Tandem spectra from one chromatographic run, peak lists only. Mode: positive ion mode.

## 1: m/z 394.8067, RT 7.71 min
#Product m/z|Height
77.0743|277
85.0125|369
87.0443|330
89.0571|400
108.0868|577
115.1087|423
116.1119|330
117.0899|999
155.9843|369
173.1527|745
174.1415|484
193.1407|384
195.0073|515
214.1461|461
215.9477|407
217.8889|423
233.1682|507
252.2393|653
290.2364|377
291.2092|430
309.2284|269
318.8098|323
325.2201|392
335.3064|338
367.2775|392
376.1076|323
377.1299|315
393.2856|392

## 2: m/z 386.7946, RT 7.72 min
#Product m/z|Height
90.9752|473
115.1114|666
117.0899|999
123.1153|96
135.1017|552
136.9985|342
158.8876|359
160.9641|333
166.9765|421
171.1014|315
173.1461|237
175.1240|517
233.1737|473
242.8442|263
270.9784|438
271.1617|386
302.1417|368
309.0816|175
309.8264|131
313.1806|131
338.3753|973
346.1271|596
350.3747|482
368.3825|946
368.4328|272
369.3950|272
369.7236|166
384.3251|386

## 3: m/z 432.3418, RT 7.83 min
#Product m/z|Height
81.0307|267
101.0942|159
101.1122|141
112.9814|169
115.1105|999
116.1154|219
117.0910|494
145.1172|153
159.0983|167
173.1533|868
174.1570|143
175.1338|304
178.1440|125
185.1383|239
191.1568|129
203.1627|125
214.1576|223
221.0135|135
230.7469|135
231.1948|386
243.1791|215
261.2054|133
289.2402|191
298.7650|137
319.7549|127
349.2595|141
423.8222|247
429.2884|189

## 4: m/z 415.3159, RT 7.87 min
#Product m/z|Height
77.0581|79
97.0988|50
99.0817|46
101.0983|82
114.8933|43
115.0792|96
115.1119|167
115.1449|52
116.0768|78
116.1146|119
117.0908|999
117.1206|71
118.0939|87
135.1028|67
136.9823|43
137.1063|66
173.1508|174
174.1470|57
175.1327|257
176.1364|86
203.1694|58
232.1858|50
233.1757|236
234.1744|87
249.2021|56
291.2231|78
307.2603|49
407.2962|61

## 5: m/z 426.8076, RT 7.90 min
#Product m/z|Height
81.0303|266
101.0946|171
108.0829|69
115.0774|67
115.1111|548
116.0764|72
116.1165|159
117.0916|999
118.0926|174
173.1540|459
174.1564|260
175.1323|495
185.1322|174
203.1752|91
231.1941|87
233.1741|446
235.1800|82
243.1721|107
251.1860|72
291.2213|144
307.2484|79
311.2208|76
347.2785|96
348.2898|78
349.2588|91
371.2412|86
387.2694|77
407.3259|85

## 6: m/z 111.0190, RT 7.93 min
#Product m/z|Height
92.9484|671
100.0138|999
106.0137|928
109.0211|899

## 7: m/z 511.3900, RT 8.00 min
#Product m/z|Height
81.0309|381
99.0808|475
101.0932|203
115.0771|427
117.0919|350
118.0938|187
134.1127|203
135.1038|249
157.0791|247
157.1230|999
159.1360|164
173.1571|180
175.1339|423
206.1361|437
215.1643|528
231.1975|228
233.1745|614
235.1621|354
261.7056|336
273.2056|174
331.2497|450
349.2740|282
350.2864|168
482.3676|218
503.8669|216
505.3625|321
505.8515|228
511.3833|222

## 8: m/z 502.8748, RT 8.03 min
#Product m/z|Height
81.0297|204
87.0760|207
99.0803|721
101.0967|194
115.0782|354
117.0904|481
133.0854|210
145.1269|250
157.1226|999
157.1413|210
174.1444|254
175.1322|705
177.1187|414
215.1630|190
231.1904|227
233.1761|601
234.1749|227
245.1410|190
290.7247|214
349.2560|297
352.2382|281
371.2385|230
376.9992|250
407.3191|204
425.3340|207
447.3236|210
466.3020|220
477.7427|207

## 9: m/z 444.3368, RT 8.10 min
#Product m/z|Height
101.0957|70
115.0739|73
115.1122|355
116.1163|63
117.0914|999
118.0946|98
173.1537|189
175.1317|439
203.1646|45
231.1962|61
233.1745|270
234.1781|57
291.2157|82
309.2238|84

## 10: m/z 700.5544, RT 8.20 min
#Product m/z|Height
87.0463|321
89.0609|240
117.0986|236
133.0868|407
141.1622|270
161.1132|227
169.1999|249
175.1335|223
184.0753|309
225.2694|287
233.1714|244
270.7040|352
309.2743|201
359.2685|257
384.7740|266
385.2382|219
389.7736|184
409.2618|274
427.3084|364
447.3111|206
505.3344|197
565.7172|189
620.8533|210
657.4775|206
678.4492|232
683.5258|364
698.7094|219
700.5508|999

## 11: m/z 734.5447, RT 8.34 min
#Product m/z|Height
101.0930|266
102.1002|159
115.0758|183
115.1122|489
117.0896|685
118.0945|157
119.1041|146
163.1509|173
166.1327|215
173.1517|999
174.1536|337
175.1333|547
176.1418|167
183.1458|186
203.1639|194
219.1146|146
233.1733|236
234.1804|229
262.1929|159
289.2421|170
290.2453|157
291.2145|385
309.2430|149
407.3018|213
407.3781|178
496.3481|154
639.4767|173
732.9918|146

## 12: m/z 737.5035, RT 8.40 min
#Product m/z|Height
99.0831|209
115.0747|443
115.1103|999
117.0901|497
133.0787|176
143.8845|224
159.1410|170
173.1538|754
174.1569|168
175.1315|296
175.1667|206
177.1349|176
203.1613|233
233.1706|323
235.1925|168
290.2388|257
291.2160|302
291.2610|185
309.2217|185
367.2656|200
465.3692|248
479.3177|170
479.3482|194
495.3367|212
600.4536|182
664.9443|170
700.4560|185
733.5147|239

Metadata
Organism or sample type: Homo sapiens
Mass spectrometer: maXis
Material: skin swab, Armpit
Treatment: personal products resumed
Time: week 9
Method: C18 positive ESI, maXis Q-TOF
Clinical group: healthy
Dataset: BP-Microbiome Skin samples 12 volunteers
